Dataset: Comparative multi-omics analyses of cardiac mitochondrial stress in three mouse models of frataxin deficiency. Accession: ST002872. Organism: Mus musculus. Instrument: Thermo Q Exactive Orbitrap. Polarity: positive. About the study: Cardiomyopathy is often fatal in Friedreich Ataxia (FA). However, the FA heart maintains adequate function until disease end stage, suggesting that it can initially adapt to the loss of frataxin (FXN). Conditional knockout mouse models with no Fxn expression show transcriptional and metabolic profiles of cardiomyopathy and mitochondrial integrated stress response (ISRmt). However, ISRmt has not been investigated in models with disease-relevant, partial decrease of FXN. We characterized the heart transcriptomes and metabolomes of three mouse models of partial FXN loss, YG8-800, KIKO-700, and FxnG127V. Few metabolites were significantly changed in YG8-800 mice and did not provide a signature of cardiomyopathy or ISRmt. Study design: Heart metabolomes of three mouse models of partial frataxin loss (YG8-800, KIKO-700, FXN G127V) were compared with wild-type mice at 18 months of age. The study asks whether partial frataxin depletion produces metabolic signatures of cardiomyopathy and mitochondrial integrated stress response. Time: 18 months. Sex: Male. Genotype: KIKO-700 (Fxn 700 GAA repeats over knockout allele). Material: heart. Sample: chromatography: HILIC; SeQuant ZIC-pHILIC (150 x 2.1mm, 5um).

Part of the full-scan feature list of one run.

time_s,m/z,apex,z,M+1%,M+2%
356,207.081,5.4e4,-,-,-
356,179.995,4.6e4,-,-,-
356,233.197,4.0e4,-,-,-
356,373.322,2.7e4,-,-,-
358,140.002,2.6e5,-,-,-
358,225.030,1.3e5,-,-,-
358,218.159,4.3e4,-,-,-
358,304.008,4.1e4,-,-,-
358,323.040,4.0e4,-,-,-
358,223.009,2.8e4,-,-,-
359,85.028,1.0e5,-,-,-
359,270.170,5.1e4,-,-,-
359,238.987,3.9e4,-,-,-
359,212.075,3.8e4,-,-,-
359,357.133,3.0e4,-,-,-
360,144.102,1.2e5,-,-,-
360,208.097,6.6e4,-,-,-
360,158.111,5.0e4,-,-,-
360,366.214,4.9e4,-,-,-
360,263.031,3.6e4,-,-,-
360,346.999,3.3e4,-,-,-
360,140.107,2.7e4,-,-,-
362,219.137,2.2e5,-,-,-
362,159.065,1.7e5,-,-,-
362,186.099,8.9e4,-,-,-
362,87.044,6.5e4,-,-,-
362,208.081,4.7e4,-,-,-
362,311.023,4.1e4,-,-,-
362,242.053,3.6e4,-,-,-
362,375.249,3.5e4,-,-,-
362,685.204,3.3e4,-,-,-
362,256.094,3.3e4,-,-,-
363,289.041,1.9e5,1,13,-
363,275.075,3.5e4,-,-,-
363,349.049,3.2e4,-,-,-
363,195.088,3.0e4,-,-,-
364,102.128,2.9e5,-,-,-
364,218.153,1.7e5,-,-,-
364,368.094,1.1e5,1,30,-
364,612.071,5.6e4,-,-,-
